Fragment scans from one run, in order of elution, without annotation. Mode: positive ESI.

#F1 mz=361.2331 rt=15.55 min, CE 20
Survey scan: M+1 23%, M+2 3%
strong (>30%): 202.9869 283.0328 361.2324
medium (5-30%): 243.8745 249.7660 251.1335 252.8556 303.1018 305.0477 348.4114

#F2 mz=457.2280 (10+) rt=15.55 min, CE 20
strong (>30%): 45.0343 457.2289
medium (5-30%): 41.0379 114.0876 120.9658 175.1469 211.1329 245.2234 269.2231 337.2692 337.3011 341.1527 361.2722 459.2377

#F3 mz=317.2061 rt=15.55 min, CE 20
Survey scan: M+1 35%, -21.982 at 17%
strong (>30%): 53.0379 262.1438 317.2043
medium (5-30%): 96.9692 135.0074 169.8273 261.2568

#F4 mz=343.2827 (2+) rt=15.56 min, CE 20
strong (>30%): 43.0598 55.0539 57.0691 60.0797 72.0886 83.0840 98.9837 136.9080 166.0611 262.0986 264.2653 264.2782 273.1650 319.1382

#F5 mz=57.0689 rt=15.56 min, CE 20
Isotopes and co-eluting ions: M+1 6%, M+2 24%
strong (>30%): 50.8810

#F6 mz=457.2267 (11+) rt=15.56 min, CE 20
strong (>30%): 45.0341 53.0383 81.0694 85.1000 211.1287 216.1710 255.1678 287.2302 289.2462 337.2726 441.3187 450.2921 457.2302 459.2915

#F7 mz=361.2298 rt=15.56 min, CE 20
strong (>30%): 116.0504 164.9210 361.2347
medium (5-30%): 43.7402 85.6186 132.9589 136.0394 153.9068 184.0813 189.0010 195.0539 214.2459 249.1362 264.2661

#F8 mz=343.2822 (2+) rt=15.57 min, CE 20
strong (>30%): 184.0718 264.2668
medium (5-30%): 57.0697 69.0692 96.0786 96.0877 124.9986 171.5518 262.2483 265.2710 282.2499
weak (<5%): 46.4889 83.9716 115.7066

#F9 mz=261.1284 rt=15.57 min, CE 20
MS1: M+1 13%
strong (>30%): 40.9628 128.0629 242.1129 261.1296
medium (5-30%): 143.0157 238.0775

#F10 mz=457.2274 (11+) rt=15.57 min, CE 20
strong (>30%): 57.0699 120.6406 135.1133 139.1106 142.9382 191.1052 197.0100 328.5821 403.2833 438.3688 441.2354 445.3198 447.1461 457.2274

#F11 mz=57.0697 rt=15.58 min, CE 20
strong (>30%): 55.8301

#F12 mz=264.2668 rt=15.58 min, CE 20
strong (>30%): 53.0401 57.0688 70.0643
medium (5-30%): 236.9850

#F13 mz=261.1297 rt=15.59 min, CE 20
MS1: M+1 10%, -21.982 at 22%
strong (>30%): 43.0176 55.0180 116.0716
medium (5-30%): 68.9725

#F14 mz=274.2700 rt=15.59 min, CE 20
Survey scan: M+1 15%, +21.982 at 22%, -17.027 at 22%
strong (>30%): 43.0175 44.0536 70.0638 231.2521 274.2720

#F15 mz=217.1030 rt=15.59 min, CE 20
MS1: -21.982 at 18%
strong (>30%): 217.1008
medium (5-30%): 45.7152 47.6100 62.2427 67.1752 117.8296 159.9710

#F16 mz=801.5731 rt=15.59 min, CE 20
strong (>30%): 184.0716
medium (5-30%): 146.9816 185.0756 621.4832 781.5465 782.5604 799.6631
weak (<5%): 60.0797 95.0849 123.1136 489.2350 780.5290 783.5641 799.5449

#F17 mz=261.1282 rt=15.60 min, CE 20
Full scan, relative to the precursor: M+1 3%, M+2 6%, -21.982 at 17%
strong (>30%): 55.0536 205.1288 261.1270
medium (5-30%): 45.9482 90.0997 217.7941 223.8360 223.9842

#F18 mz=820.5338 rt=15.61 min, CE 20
strong (>30%): 146.9796 184.0738 637.4731 638.4753 639.4905 640.4998 804.5447 805.5443 820.5362
medium (5-30%): 86.0957 503.3266 571.4663 762.5638 800.5706

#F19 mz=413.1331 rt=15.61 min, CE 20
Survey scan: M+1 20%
strong (>30%): 55.0534 142.9370 184.0709 184.0854 186.0103 277.9181 345.1385 398.6943
medium (5-30%): 94.0417 96.8919 135.1149 146.8759 364.8137 396.4316

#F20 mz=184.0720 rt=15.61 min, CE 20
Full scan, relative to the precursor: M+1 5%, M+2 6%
strong (>30%): 53.0355 58.0645
medium (5-30%): 155.4863

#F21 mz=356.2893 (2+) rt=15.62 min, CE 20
strong (>30%): 46.0636 60.0795 152.1022 184.0708 236.2361 262.2440 264.2634
medium (5-30%): 45.2689 227.2067 312.8269 339.2618 356.2880 375.1548 515.9406

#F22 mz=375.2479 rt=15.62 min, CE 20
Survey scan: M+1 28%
strong (>30%): 375.2467
weak (<5%): 49.9525 87.0556 95.9658 107.0871 259.9628 287.0850 296.1212 338.2773 358.0530 368.0914

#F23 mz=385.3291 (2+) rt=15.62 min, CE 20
strong (>30%): 43.0569 45.0334 125.0002 184.0727 185.0745
medium (5-30%): 69.0692 86.0933 91.0509 110.9731 175.1449 239.2380 265.2708 342.3629 387.2538

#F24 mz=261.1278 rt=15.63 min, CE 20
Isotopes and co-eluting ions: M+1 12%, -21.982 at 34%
strong (>30%): 105.0696 119.0837 215.1284 216.1344 261.1277
medium (5-30%): 170.1798 259.2942

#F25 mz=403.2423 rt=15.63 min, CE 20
strong (>30%): 43.0555 55.0555 57.0688 59.0726 69.0706 71.0754 173.1308 242.0082 403.2414
medium (5-30%): 136.1640 253.0306 264.2663 346.2614 348.8575

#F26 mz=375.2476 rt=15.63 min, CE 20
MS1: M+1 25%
strong (>30%): 375.2477
medium (5-30%): 71.0857 346.3877
weak (<5%): 165.9544

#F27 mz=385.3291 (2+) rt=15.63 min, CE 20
strong (>30%): 43.0590 45.0343 57.0694 71.0731 84.0828 107.0859 124.9968 166.0630 184.0703 185.0740 264.2676 279.1300 387.3559 571.3528

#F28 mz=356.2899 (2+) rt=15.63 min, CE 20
strong (>30%): 89.0715 184.0708 266.2827
medium (5-30%): 56.7807 60.0803 82.0635 105.4910 108.7541 133.3216 156.2398 193.9185 208.8146 275.1442 358.3451

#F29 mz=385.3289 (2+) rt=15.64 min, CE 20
strong (>30%): 60.0442 70.0629 98.9821 184.0703
medium (5-30%): 43.0549 53.0411 56.0478 57.0688 61.0385 115.9774 166.0613 253.1660 265.2681 382.2875

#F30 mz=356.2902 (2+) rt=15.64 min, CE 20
strong (>30%): 57.0691 77.0366 177.1084 184.0703 184.0813 264.2611
medium (5-30%): 78.1259 100.7210 126.7126 168.9559 178.6544 214.7707 262.2500 335.6628

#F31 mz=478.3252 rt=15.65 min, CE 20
strong (>30%): 57.0685 105.0686 202.1286 283.2645 363.2862 383.2487 451.4328 461.2000 478.3258
medium (5-30%): 118.9858 155.6863 195.7966 197.4893 236.2621

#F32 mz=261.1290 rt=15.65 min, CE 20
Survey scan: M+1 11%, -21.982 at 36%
strong (>30%): 261.1291
medium (5-30%): 51.0218 187.2036 223.9230

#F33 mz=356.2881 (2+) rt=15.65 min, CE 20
strong (>30%): 41.0378 45.0332 57.0679 124.9971 184.0705 193.6234 219.8770 262.2517 264.2655
medium (5-30%): 163.6014 228.2858 270.2809 276.1626 351.4928

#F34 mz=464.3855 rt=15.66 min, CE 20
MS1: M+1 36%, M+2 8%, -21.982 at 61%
strong (>30%): 464.3853
medium (5-30%): 69.0692 157.1019 171.0600 184.0727 236.9992 251.1769 310.0863 405.0900 411.3079
weak (<5%): 261.0536 285.0999 315.0907 408.0678

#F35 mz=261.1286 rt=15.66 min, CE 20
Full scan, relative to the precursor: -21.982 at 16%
strong (>30%): 261.1270
medium (5-30%): 156.1573 242.0322

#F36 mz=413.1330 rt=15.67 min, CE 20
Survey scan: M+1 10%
strong (>30%): 71.0142 107.0837 118.9190 142.9382 175.0428 177.0776 184.0706 211.9580 229.1985 259.0407 321.2529 334.1560 394.4059
medium (5-30%): 165.0922

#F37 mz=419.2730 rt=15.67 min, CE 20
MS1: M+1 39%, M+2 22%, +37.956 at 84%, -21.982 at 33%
strong (>30%): 419.2740
medium (5-30%): 43.0528 57.0690 98.9852 148.9848 151.9888 184.0701 189.0169 337.1618 374.2812
weak (<5%): 42.0052 48.9269 341.7372 343.0867

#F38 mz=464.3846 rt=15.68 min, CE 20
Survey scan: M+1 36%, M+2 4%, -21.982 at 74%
strong (>30%): 464.3845
medium (5-30%): 44.0513 110.0926 165.1248 179.9946 183.1185 184.0706 193.0116 321.1490 358.1685 387.0767 442.1538 447.3019
weak (<5%): 234.9593

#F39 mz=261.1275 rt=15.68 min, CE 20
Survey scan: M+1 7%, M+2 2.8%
strong (>30%): 53.0378 261.1290
medium (5-30%): 125.0093 222.2750 225.7897

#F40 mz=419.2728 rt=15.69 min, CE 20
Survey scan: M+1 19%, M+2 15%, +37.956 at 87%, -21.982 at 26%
strong (>30%): 419.2730
medium (5-30%): 52.9988 122.9725 135.9775 142.9930 155.0101 175.0036 191.0083 213.0208 222.0074 354.2981
weak (<5%): 151.0012 184.0722 342.9993

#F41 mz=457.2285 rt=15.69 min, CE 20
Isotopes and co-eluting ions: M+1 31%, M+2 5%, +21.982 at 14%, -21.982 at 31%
strong (>30%): 84.0809 178.9990 184.0704 237.0670 301.1999 337.2684 338.2759 339.2018 361.2657 368.1424 382.2500 438.3718 457.2232
medium (5-30%): 271.1524

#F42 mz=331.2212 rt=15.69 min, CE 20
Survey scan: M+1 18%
strong (>30%): 57.0698 149.0245 184.0989 331.2204
medium (5-30%): 90.0564 172.8020 177.2015 224.1654

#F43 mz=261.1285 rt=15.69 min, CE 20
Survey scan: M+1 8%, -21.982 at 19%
strong (>30%): 51.9401 145.0625 206.0775 227.8700
medium (5-30%): 250.9075

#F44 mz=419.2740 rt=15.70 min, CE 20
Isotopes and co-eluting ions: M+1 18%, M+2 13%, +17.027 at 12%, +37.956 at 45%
strong (>30%): 285.1752 419.2725
medium (5-30%): 43.0546 115.9855 152.9839 163.0106 175.9857 180.0707 184.0703 185.0763 187.0054 229.0275 266.2489 351.1782

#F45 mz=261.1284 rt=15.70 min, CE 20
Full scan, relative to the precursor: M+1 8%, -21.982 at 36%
strong (>30%): 59.9896 261.1310
medium (5-30%): 43.9400 133.9030

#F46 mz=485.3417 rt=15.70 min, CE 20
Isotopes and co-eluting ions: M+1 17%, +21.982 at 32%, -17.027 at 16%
strong (>30%): 41.0389 45.0347 55.9336 121.1018 139.1092 167.0048 201.2059 359.1989 360.2043
medium (5-30%): 89.0607 153.8093 310.8951 463.1085

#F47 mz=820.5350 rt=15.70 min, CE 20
strong (>30%): 146.9799 184.0735 637.4771 638.5345 639.4966 640.4972 801.5746 804.5441 805.5417 820.5408
medium (5-30%): 86.0963 135.1170 162.9540 782.5642

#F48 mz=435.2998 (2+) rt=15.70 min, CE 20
strong (>30%): 40.9889 55.0540 60.0805 93.0688 98.9851 133.8939 155.0089 239.9895 260.2343 263.2363 265.2683 337.2684 393.2585 684.5142

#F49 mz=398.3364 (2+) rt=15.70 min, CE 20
strong (>30%): 184.0723 264.2660
medium (5-30%): 45.0330 57.0694 61.0383 70.0889 71.0488 121.1007 166.0635 265.2430 265.3454 319.1832 355.3867 400.2712

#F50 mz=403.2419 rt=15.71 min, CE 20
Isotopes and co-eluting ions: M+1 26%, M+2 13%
strong (>30%): 73.0288 124.9973 184.0704 185.0783 207.1104 243.9659 255.2332 264.2661 294.0877 323.1409 324.1520 378.1615 403.2426
medium (5-30%): 279.2134

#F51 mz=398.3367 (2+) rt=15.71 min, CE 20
strong (>30%): 45.0330 184.0716 264.2667
medium (5-30%): 41.0472 43.0533 53.0378 57.0698 57.0741 73.0284 82.0644 121.0624 185.0750 255.1180 262.2481

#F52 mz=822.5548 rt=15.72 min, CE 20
strong (>30%): 184.0712 639.4879
medium (5-30%): 55.0543 86.0956 392.7034 625.5104 637.4667 652.5203 802.5845 804.5450 805.5516 820.5084 820.5343 822.5518

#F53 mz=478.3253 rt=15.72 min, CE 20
strong (>30%): 45.0459 57.0702 164.9194 181.0743 250.1760 308.2821 337.2695 339.2259 387.2158 417.3156 417.8911 461.2029 478.3269
medium (5-30%): 411.0921

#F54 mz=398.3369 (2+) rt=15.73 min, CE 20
strong (>30%): 43.0534 184.0721 264.2659
medium (5-30%): 41.0386 45.0331 57.0699 60.0807 71.0877 124.9981 247.2064 262.2499 265.2704 272.1944 400.2966

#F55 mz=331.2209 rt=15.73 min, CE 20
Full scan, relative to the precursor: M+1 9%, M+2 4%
strong (>30%): 204.0674 331.2221
medium (5-30%): 125.9036 152.1181 241.2016

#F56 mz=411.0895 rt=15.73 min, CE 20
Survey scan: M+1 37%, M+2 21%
strong (>30%): 45.0326 142.9379 189.1251 317.7001 411.0898
medium (5-30%): 59.0481 179.8475 205.1037 215.7946 261.1806 262.8425 271.2036 339.2174 345.3495

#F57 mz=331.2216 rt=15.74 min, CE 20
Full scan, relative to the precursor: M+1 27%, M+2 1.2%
strong (>30%): 331.2213
medium (5-30%): 94.9829 148.0363 258.8768 302.7680 315.0884

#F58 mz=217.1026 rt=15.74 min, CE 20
strong (>30%): 67.5080 73.3419 86.5080 91.6188 165.4380 179.8096 200.6292 207.0265

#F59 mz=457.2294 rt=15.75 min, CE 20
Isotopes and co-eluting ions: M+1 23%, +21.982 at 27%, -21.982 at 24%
strong (>30%): 57.0699 195.0038 377.2634 457.2314
medium (5-30%): 100.9056 215.1740 264.1354 303.1653 310.7593 337.2710 350.3210 359.8098 379.0951 412.7181

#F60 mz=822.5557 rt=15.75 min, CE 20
strong (>30%): 184.0736 639.4910 640.4935 804.5494 808.5710 820.5093 820.5350 822.5485
medium (5-30%): 162.9554 239.2331 637.4817 638.4718 641.5984 810.5860

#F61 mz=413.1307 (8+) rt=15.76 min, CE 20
strong (>30%): 45.0356 55.0521 60.0430 134.0851 142.9384 154.9618 164.9189 192.1451 265.0896 294.2147 339.2611 352.2025
medium (5-30%): 162.9445 184.1092

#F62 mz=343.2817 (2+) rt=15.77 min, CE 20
strong (>30%): 67.0539 184.0699
medium (5-30%): 43.0527 53.0015 56.0487 65.0383 71.0714 85.0988 123.1167 124.9992 144.9658 262.2507 265.2681 282.2763

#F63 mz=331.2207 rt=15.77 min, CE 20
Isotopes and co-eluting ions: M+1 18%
strong (>30%): 106.0760 121.8800 168.8639 237.2365
medium (5-30%): 70.9073 139.1328 250.0692 309.8069

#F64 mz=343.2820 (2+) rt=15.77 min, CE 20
strong (>30%): 45.0334 57.0690 60.0793 184.0704
medium (5-30%): 71.0835 124.9984 127.0028 185.5461 263.2521 264.2654 264.9738 281.9787 310.1170 324.2770

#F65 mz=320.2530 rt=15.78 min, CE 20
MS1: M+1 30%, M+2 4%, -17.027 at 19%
strong (>30%): 320.2513
medium (5-30%): 48.9995 98.0121 171.9106 191.8274 294.3332

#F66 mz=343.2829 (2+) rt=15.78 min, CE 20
strong (>30%): 43.0528 57.0685 184.0706 236.2381 264.2684
medium (5-30%): 42.2010 45.0366 53.6349 58.3884 65.0095 71.0730 98.9820 121.1001 417.2582

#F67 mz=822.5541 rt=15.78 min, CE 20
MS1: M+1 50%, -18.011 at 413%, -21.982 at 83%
strong (>30%): 184.0716 763.4807 804.5479 822.5510
medium (5-30%): 146.9814 162.9524 622.4882 637.4684 639.4879 639.5707 653.6056 808.5786 820.5229 820.5910

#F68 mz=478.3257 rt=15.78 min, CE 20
strong (>30%): 42.0334 57.0699 119.0838 184.0746 186.9806 295.9945 363.2826 395.0182 449.3742 461.2001 478.3290
medium (5-30%): 44.5002 206.9044 463.2220

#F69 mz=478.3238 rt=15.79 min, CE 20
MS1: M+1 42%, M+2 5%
strong (>30%): 61.0467 165.9965 218.9164 283.2620 417.8235 431.7913 448.2689 455.9496 461.2053 462.2018 478.3230
medium (5-30%): 166.0620 252.8706 314.7870

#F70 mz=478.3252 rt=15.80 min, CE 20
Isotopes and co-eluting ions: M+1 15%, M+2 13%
strong (>30%): 44.0486 53.0381 163.0159 478.3219
medium (5-30%): 59.9991 320.2701 359.0015 374.2930 388.9752 420.2592 434.8343 439.1153 461.2000

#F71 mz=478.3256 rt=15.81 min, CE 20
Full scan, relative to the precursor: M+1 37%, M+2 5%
strong (>30%): 158.0898 163.0132 164.9208 182.9336 313.8677 351.1836 461.2048
medium (5-30%): 118.1540 175.1485 237.8302 270.1982 301.0257 306.2767 315.9760

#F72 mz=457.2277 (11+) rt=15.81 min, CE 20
strong (>30%): 43.0539 67.0538 84.0808 120.9658 155.1079 173.1140 189.1609 211.1283 269.2229 287.2367 293.2098 441.2155 457.2285 460.2555

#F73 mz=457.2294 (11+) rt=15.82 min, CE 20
strong (>30%): 119.0833 121.0635 457.2302
medium (5-30%): 98.0947 123.0664 130.0871 142.0469 211.1287 230.1131 254.2119 259.2365 271.2280 337.2650 459.3254

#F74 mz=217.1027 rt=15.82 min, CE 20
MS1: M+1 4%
strong (>30%): 56.1406 84.6991 92.4390

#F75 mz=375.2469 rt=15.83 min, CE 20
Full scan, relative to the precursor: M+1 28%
strong (>30%): 375.2476
weak (<5%): 71.0834 117.0580 196.9639 200.8526 211.0347 238.9081 250.2525 296.1203 321.1545 368.0100

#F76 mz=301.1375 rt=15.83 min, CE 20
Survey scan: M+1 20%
strong (>30%): 45.0336 81.0732 212.1505 283.2363
medium (5-30%): 114.9252

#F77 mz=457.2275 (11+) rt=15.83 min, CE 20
strong (>30%): 43.0537 61.0362 67.0549 193.1183 415.1447 457.2273
medium (5-30%): 45.0325 123.1163 155.0089 186.0402 201.1685 266.1700 315.1782 360.2453

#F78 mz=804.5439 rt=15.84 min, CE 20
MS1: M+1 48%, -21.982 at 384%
strong (>30%): 146.9808 184.0716 621.4782 804.5419
medium (5-30%): 57.0698 599.4957 603.5322 622.4817 623.4985 652.5956 745.4704 747.4745 784.5733 802.6057

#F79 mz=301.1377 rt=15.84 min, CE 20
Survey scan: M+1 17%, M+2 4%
strong (>30%): 71.0844 127.0525 173.0439
medium (5-30%): 106.0729 112.8470 127.0940 234.8389 255.0648 273.9990 282.3453

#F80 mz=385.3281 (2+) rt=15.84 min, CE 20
strong (>30%): 56.0497 184.0717 193.1204 227.1241
medium (5-30%): 60.0792 124.9984 147.0794 236.2380 244.1513 248.2386 262.2558 264.2659 354.3661 584.5793

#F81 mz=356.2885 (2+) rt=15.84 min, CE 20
strong (>30%): 45.0321 57.0691 58.0648 74.0595 184.0757 185.0721 262.2520
medium (5-30%): 43.0535 98.9822 124.9973 227.0645 230.0583 309.0742 358.3772

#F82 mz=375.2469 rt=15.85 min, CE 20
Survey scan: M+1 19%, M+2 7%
strong (>30%): 375.2482
weak (<5%): 42.9167 48.0078 231.8644 368.2335

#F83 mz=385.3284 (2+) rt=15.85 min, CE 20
strong (>30%): 57.0694 60.0813 125.0020 184.0719 264.2645 265.2682
medium (5-30%): 41.0382 83.0854 184.0859 184.8837 185.0737 189.0938 262.2512 340.3470

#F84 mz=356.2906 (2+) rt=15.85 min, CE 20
strong (>30%): 43.0537 45.0336 45.0405 58.0643 82.0640 184.0727 262.2496 305.9291 462.9265 486.9444
medium (5-30%): 45.0544 59.0477 358.3638 359.2330

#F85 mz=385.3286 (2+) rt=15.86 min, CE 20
strong (>30%): 57.0693 184.0718
medium (5-30%): 67.0540 82.0639 124.9973 127.1460 196.1372 236.2357 263.2561 264.2668 265.2657 265.2784 387.2876 736.8758

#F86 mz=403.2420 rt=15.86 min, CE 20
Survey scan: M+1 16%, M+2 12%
strong (>30%): 184.0708 403.2404
medium (5-30%): 67.0518 102.0915 150.1111 166.0615 187.1494 212.0023 231.0537 244.0759 324.1571
weak (<5%): 114.0154 168.1356 219.0531

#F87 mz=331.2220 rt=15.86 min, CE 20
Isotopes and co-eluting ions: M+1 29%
strong (>30%): 84.0786 162.0206 184.0690 271.1654 331.2207
medium (5-30%): 179.1337 287.0711 292.2713 312.6601

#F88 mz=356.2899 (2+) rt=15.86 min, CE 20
strong (>30%): 43.0579 45.0334 53.0382 57.0714 58.0741 111.0445 133.0911 184.0744 236.2338 264.2677 358.1472
medium (5-30%): 57.1914 66.7790 82.0641

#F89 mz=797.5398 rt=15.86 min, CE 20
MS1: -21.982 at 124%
strong (>30%): 184.0717
medium (5-30%): 146.9799 613.4754 614.4778 780.5496 781.5495 782.5576 797.5485
weak (<5%): 57.0679 60.0795 185.0757 612.4578 737.4657 783.5587

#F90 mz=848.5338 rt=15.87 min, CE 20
strong (>30%): 146.9802 184.0720
medium (5-30%): 55.0189 623.4792 663.4915 665.5002 666.5085 676.5314 721.4722 776.5861 780.5511 782.5596 828.6725 846.5596

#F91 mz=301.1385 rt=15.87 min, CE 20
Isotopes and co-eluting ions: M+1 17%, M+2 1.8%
strong (>30%): 60.0794 73.0263
medium (5-30%): 60.9009 77.0046 81.8763 103.1408 121.0728 191.7892 191.8047 241.0942 301.1381

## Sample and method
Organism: Homo sapiens
Instrument: Bruker TIMS tof MS
Preparation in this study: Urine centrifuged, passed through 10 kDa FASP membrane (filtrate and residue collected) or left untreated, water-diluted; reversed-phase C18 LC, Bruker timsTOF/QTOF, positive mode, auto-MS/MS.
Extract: FASP residue (concentrate)
Material: urine
Run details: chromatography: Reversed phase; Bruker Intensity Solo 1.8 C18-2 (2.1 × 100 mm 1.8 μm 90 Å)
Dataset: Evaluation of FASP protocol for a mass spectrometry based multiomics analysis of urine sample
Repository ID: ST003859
